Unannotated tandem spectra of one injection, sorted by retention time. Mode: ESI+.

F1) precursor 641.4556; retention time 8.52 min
305.171 2
325.210 4
337.115 6
338.116 1
621.461 1
638.436 2
638.569 2
638.927 3
639.460 8
639.938 2
641.456 100

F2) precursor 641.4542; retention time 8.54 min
305.167 3
313.209 1
325.208 6
326.212 1
337.117 3
505.344 1
528.816 1
637.918 1
638.434 3
638.561 1
638.940 1
639.364 1
639.469 5
641.455 100

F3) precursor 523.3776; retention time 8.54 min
109.101 2
207.118 2
209.082 7
211.103 21
267.133 2
309.285 3
313.285 14
520.492 5
521.292 4
521.360 42
523.377 100

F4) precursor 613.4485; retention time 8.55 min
317.182 14
337.114 5
545.358 10
546.364 3
610.353 4
610.415 7
611.352 3
611.432 21
611.928 10
613.447 100

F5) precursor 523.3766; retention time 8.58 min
70.066 1
209.087 3
211.101 7
213.111 1
267.135 3
313.284 4
314.286 1
520.384 2
520.506 3
521.361 37
523.377 100

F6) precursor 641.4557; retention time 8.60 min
117.093 1
305.165 2
325.210 3
337.117 2
571.414 1
621.448 1
638.414 1
638.559 1
638.926 1
639.463 2
641.456 100

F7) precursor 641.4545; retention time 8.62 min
117.092 1
303.151 1
305.167 2
306.168 1
325.206 2
337.116 3
505.353 1
571.415 2
621.434 1
638.432 2
638.526 1
638.927 1
639.453 2
639.939 1
641.456 100

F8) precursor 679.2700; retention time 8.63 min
337.115 47
338.119 10
365.148 100
366.153 21
545.364 4
641.959 4
675.964 5
676.477 8
677.466 13

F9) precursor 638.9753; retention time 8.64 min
305.165 24
325.208 53
337.115 35
505.352 29
563.391 13
571.418 14
635.450 29
635.504 43
636.434 18
636.489 28
636.539 22
637.319 12
637.450 100

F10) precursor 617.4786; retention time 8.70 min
289.956 1
307.160 1
317.184 3
337.111 2
338.117 1
393.982 2
413.987 2
415.979 2
455.998 3
476.005 1
478.004 4
540.025 6
558.034 5
614.388 1
614.452 3
615.463 17
615.905 2
617.479 100

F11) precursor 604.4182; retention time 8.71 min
90.980 4
261.121 4
337.119 5
351.224 4
365.145 9
428.249 8
601.463 18
602.417 9
602.455 11
604.416 100

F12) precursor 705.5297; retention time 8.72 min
140.074 3
158.086 5
184.079 91
185.082 5
226.958 4
337.115 3
365.146 37
366.153 8
542.458 7
670.473 10
670.974 3
702.483 6
702.535 9
703.475 12
705.534 100

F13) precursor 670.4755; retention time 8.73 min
90.984 1
117.093 1
158.971 1
337.113 2
338.118 1
365.141 1
667.107 2
667.411 2
667.474 8
667.535 9
667.964 3
668.468 4
668.525 4
668.961 2
670.476 100

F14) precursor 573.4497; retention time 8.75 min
261.117 3
337.113 8
365.150 5
553.389 2
570.461 2
571.438 10
571.884 2
573.451 100

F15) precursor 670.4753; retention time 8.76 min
337.110 1
389.264 1
563.393 1
667.406 1
667.471 3
667.528 4
667.900 1
667.965 1
668.442 1
668.511 1
668.780 1
668.957 1
670.477 100

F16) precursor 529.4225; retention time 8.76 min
527.349 3
527.393 2
529.423 100

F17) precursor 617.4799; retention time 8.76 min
317.180 2
331.968 2
335.229 2
337.117 2
393.986 1
413.989 2
415.987 3
455.995 2
458.007 1
476.009 5
478.001 5
540.020 15
558.031 5
614.425 2
614.473 4
615.470 15
617.478 100

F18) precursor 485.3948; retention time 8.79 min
483.381 6
485.395 100

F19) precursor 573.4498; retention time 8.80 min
257.037 4
261.124 2
308.917 2
322.872 2
337.114 5
338.122 2
365.144 2
460.818 3
570.458 2
571.433 13
573.451 100

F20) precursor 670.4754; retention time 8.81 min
365.148 1
389.263 1
407.219 1
447.305 1
505.349 1
667.450 1
667.532 1
667.965 1
668.480 1
668.533 1
670.476 100

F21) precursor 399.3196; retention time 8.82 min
135.003 3
337.114 5
397.340 29
399.320 100

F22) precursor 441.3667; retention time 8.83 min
131.089 3
425.349 4
438.351 3
438.521 4
439.359 6
441.368 100

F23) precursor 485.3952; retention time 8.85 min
483.354 17
485.395 100

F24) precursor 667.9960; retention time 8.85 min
280.276 17
325.208 18
337.117 20
365.141 19
447.308 20
459.336 30
505.352 16
524.519 56
525.518 36
664.422 18
664.475 54
664.582 35
664.948 18
665.438 43
665.481 58
665.520 100
665.963 17
666.468 40

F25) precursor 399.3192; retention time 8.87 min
397.340 25
399.320 100

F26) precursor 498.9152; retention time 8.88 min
90.981 4
158.968 6
226.957 3
459.335 100
460.340 31
461.340 3
497.383 4

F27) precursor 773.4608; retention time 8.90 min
337.114 29
338.117 5
459.336 100
460.339 32
461.343 4

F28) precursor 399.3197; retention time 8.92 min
95.088 4
131.089 3
291.275 3
397.337 5
399.319 100

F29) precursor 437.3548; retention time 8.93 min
95.087 5
109.103 9
123.119 8
133.103 7
135.120 10
149.101 14
163.152 8
173.139 5
189.171 7
191.184 7
227.187 5
233.196 6
235.174 5
287.247 20
419.337 6
423.379 7
435.283 18
437.355 100

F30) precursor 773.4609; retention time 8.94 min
226.958 4
337.115 52
338.119 8
459.337 100
460.339 36
461.341 6
769.535 4
769.596 3
770.568 4
771.511 6
771.573 8

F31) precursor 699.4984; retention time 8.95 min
117.093 1
158.969 1
184.080 6
226.957 2
261.118 1
337.111 1
349.194 2
389.260 1
401.237 1
447.309 1
563.390 1
696.461 4
696.596 1
696.973 2
697.479 4
697.559 2
697.981 3
699.498 100

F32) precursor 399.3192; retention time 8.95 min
95.089 5
133.108 4
147.125 3
159.125 5
291.277 3
337.113 3
365.333 5
383.341 4
397.306 3
399.320 100

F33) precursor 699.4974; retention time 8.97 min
117.091 1
175.141 1
184.079 2
186.130 1
226.955 1
233.182 1
311.299 1
349.190 1
389.266 1
447.307 1
621.433 1
679.484 1
696.475 1
696.964 1
697.486 3
697.556 1
697.977 2
699.497 100

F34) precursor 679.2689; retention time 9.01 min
337.114 40
338.119 11
365.146 100
366.150 22
367.154 5
637.387 4
676.459 3
677.471 6

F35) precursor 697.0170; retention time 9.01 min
117.093 8
157.109 6
175.138 6
186.129 6
331.224 9
337.116 8
389.261 11
437.221 8
447.300 9
505.361 18
506.364 9
563.390 10
637.388 8
693.392 8
693.473 100
693.564 6
694.477 71
695.482 31

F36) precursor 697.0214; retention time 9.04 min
157.110 10
175.140 7
211.099 7
331.218 6
337.113 6
389.259 9
437.227 13
438.230 9
447.305 13
505.357 20
506.368 10
563.391 9
621.429 8
637.387 10
693.474 100
694.384 6
694.477 82
695.484 26

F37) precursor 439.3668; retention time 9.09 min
109.105 6
149.100 5
233.162 12
287.245 6
301.225 7
436.406 22
437.252 8
439.367 100

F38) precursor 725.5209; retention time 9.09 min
337.121 7
365.144 5
520.792 4
542.521 5
593.346 4
599.443 6
621.346 5
667.346 4
722.502 11
722.804 4
723.007 4
723.306 4
723.409 19
723.516 17
723.606 6
725.517 100

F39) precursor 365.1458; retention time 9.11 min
90.978 23
158.968 14
161.026 3
226.957 6
243.104 5
300.897 4
365.147 100

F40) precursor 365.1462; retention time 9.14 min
90.980 21
105.036 6
158.965 8
226.962 4
243.105 7
300.891 4
365.146 100

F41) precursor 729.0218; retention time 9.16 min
117.094 1
175.136 1
447.305 1
505.353 1
599.448 2
600.451 1
621.433 1
725.416 1
725.514 17
725.854 28
725.988 2
726.187 15
726.435 1
726.524 8
726.854 3
727.482 2
729.020 100

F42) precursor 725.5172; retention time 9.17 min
117.094 6
157.107 6
175.139 7
389.260 8
447.311 7
505.349 4
593.339 3
599.445 11
600.446 6
621.333 6
621.433 4
679.482 4
680.475 5
722.491 7
722.615 4
723.411 25
723.520 14
725.515 100

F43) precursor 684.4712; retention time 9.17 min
337.112 6
338.121 7
339.117 5
365.152 10
366.151 12
367.151 8
649.341 3
661.466 4
680.963 24
681.475 20
681.545 5
681.958 5
682.475 6
682.568 5
684.474 100

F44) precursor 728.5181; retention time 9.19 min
117.094 1
175.138 1
186.131 1
337.114 1
389.260 1
447.302 1
505.350 1
599.445 1
621.435 1
724.987 1
725.423 1
725.515 9
725.852 11
725.991 1
726.184 7
726.521 3
726.853 1
728.517 100

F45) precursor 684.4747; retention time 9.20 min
337.113 3
338.113 5
339.120 4
365.148 9
366.149 13
367.149 8
661.470 6
680.962 27
681.400 3
681.461 18
681.587 6
682.481 7
682.575 5
684.471 100

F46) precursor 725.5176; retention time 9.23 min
117.094 6
175.140 7
186.133 5
226.959 4
337.115 41
338.119 8
389.261 11
447.303 8
448.308 4
505.350 7
563.385 10
621.437 7
679.481 6
680.468 5
722.504 9
723.411 14
723.521 15
725.518 100

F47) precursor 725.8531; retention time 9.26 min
117.095 3
157.110 3
157.127 3
175.138 3
313.207 3
337.113 40
338.116 9
389.261 4
447.306 5
505.349 6
563.395 4
621.443 3
679.471 3
722.536 4
723.421 7
723.494 9
723.550 5
725.852 100

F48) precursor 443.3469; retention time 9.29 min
389.178 5
441.327 6
443.346 100

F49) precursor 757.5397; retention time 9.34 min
117.095 1
352.907 1
389.262 1
445.245 2
447.306 1
505.351 1
563.394 1
679.475 1
728.513 1
753.568 1
754.022 1
754.300 1
754.526 6
755.024 1
755.436 1
755.537 4
755.578 5
757.539 100

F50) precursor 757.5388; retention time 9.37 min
117.096 1
175.138 1
233.179 1
389.263 1
563.391 1
679.474 1
754.526 1
755.013 1
755.522 1
755.578 2
757.540 100

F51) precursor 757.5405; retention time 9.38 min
117.093 1
175.138 1
389.264 1
447.301 1
505.344 1
563.392 1
621.434 1
754.517 1
755.580 1
757.539 100

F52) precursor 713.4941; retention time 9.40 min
262.261 9
399.225 4
413.300 5
643.441 6
643.546 17
644.553 5
645.555 4
690.490 5
690.992 6
709.978 7
710.428 4
710.481 5
710.544 5
710.751 6
710.961 4
711.479 6
711.552 13
713.494 100

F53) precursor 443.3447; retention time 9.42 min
389.182 4
441.328 4
443.346 100

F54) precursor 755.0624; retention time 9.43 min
117.094 52
157.109 32
157.126 31
186.128 36
233.182 44
313.204 38
331.218 31
389.260 76
447.301 77
457.325 43
505.346 75
563.393 85
621.441 42
679.478 48
737.522 50
751.539 92
752.516 89
753.529 100

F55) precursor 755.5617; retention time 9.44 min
117.093 54
175.140 35
186.129 50
331.220 29
389.262 66
445.245 43
447.305 100
457.323 50
505.348 76
563.393 69
621.436 49
622.430 33
679.479 50
737.523 46
738.525 31
752.532 81
753.508 81
753.553 84

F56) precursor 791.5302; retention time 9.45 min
337.112 4
365.145 21
366.149 8
412.296 5
756.534 3
757.538 100
758.041 86
758.541 52
759.045 23
759.550 4
787.580 3
788.624 4
788.893 4
789.225 9
789.528 7
789.584 12
789.899 4
791.522 5

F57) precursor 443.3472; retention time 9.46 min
179.071 4
240.924 3
259.046 4
333.123 4
389.182 3
441.329 7
443.345 100

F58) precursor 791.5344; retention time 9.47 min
337.115 7
365.146 26
367.215 4
756.534 8
757.041 6
757.536 100
758.041 83
758.542 44
759.045 11
759.541 5
787.585 3
788.065 5
788.542 3
788.616 5
788.894 8
789.228 10
789.573 12
789.884 3

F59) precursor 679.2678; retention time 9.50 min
337.115 53
338.116 13
365.145 100
366.149 20
676.543 3
676.608 3
677.474 10

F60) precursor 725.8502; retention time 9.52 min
117.093 1
175.139 1
380.256 2
389.264 1
409.281 1
438.305 2
447.303 2
467.318 2
496.345 2
525.378 1
621.437 1
722.498 1
722.546 2
722.605 1
722.818 1
723.514 2
723.633 1
725.851 100

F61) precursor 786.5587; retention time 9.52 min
260.244 2
365.145 2
445.247 2
466.875 2
643.546 2
644.562 1
679.484 2
756.537 1
757.535 6
758.037 2
783.525 3
783.610 7
783.894 1
784.135 1
784.227 2
784.548 4
784.617 6
786.562 100

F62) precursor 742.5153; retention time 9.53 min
175.140 2
306.285 3
389.254 3
505.348 3
621.448 2
678.627 2
719.510 4
725.517 6
725.842 5
738.554 3
739.193 2
739.500 4
739.587 24
740.528 7
740.597 10
742.515 100

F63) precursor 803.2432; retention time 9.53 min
117.094 4
186.127 2
365.146 2
409.274 3
447.296 3
467.313 3
496.833 2
501.352 5
736.548 4
737.530 4
738.533 3
799.609 6
799.677 3
800.541 2
800.605 7
801.485 2
801.567 9
803.242 100

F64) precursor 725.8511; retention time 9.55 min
117.094 1
380.259 1
401.244 1
438.306 1
447.307 2
467.320 2
467.829 1
496.345 2
496.841 1
505.345 1
554.385 1
563.383 1
722.522 1
723.171 1
723.497 2
723.547 1
723.628 1
725.850 100

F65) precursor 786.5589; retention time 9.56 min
117.094 1
175.137 1
186.130 1
365.144 1
366.141 1
389.261 1
447.300 1
563.386 1
621.423 1
643.548 1
679.471 1
783.484 1
783.541 1
783.613 3
783.885 1
784.541 1
784.625 1
786.561 100

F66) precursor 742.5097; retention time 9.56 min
306.288 2
563.402 2
621.423 3
677.457 2
678.618 2
707.001 2
719.506 2
725.502 7
725.854 3
738.533 4
739.531 9
739.588 30
739.696 2
739.841 3
740.487 5
740.594 12
742.513 100

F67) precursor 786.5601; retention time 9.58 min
175.137 1
186.128 1
389.263 1
447.303 1
505.342 1
563.389 1
621.431 1
783.612 2
783.896 1
784.623 1
786.560 100

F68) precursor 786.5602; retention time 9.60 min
389.261 1
447.305 1
505.347 1
563.393 1
621.433 1
679.477 1
783.614 1
784.615 1
786.561 100

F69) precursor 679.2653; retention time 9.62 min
337.114 48
338.119 9
365.146 100
366.148 25
677.486 7
677.594 5

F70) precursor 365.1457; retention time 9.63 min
90.978 32
158.969 30
226.957 16
243.107 7
365.145 100

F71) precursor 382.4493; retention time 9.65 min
381.143 3
382.450 100

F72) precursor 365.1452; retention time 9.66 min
90.979 23
158.969 15
163.078 4
184.897 4
226.958 12
243.107 8
365.146 100

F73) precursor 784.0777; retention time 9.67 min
117.093 55
157.116 46
186.130 33
365.143 39
389.260 63
447.304 100
448.302 30
505.344 83
563.394 73
564.391 38
621.432 97
644.549 36
679.480 30
737.518 42
738.511 32
780.548 65
781.567 52
782.555 67

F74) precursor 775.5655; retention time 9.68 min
157.124 8
186.129 11
226.956 9
337.114 15
389.264 18
414.314 8
447.301 18
505.347 12
563.390 11
621.436 14
643.546 27
737.518 11
771.539 38
772.039 100
772.540 86
773.042 44
773.539 17
775.573 10

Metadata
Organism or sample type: Homo sapiens
Mass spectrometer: impact
Method: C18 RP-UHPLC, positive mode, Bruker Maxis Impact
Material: Urine
Title: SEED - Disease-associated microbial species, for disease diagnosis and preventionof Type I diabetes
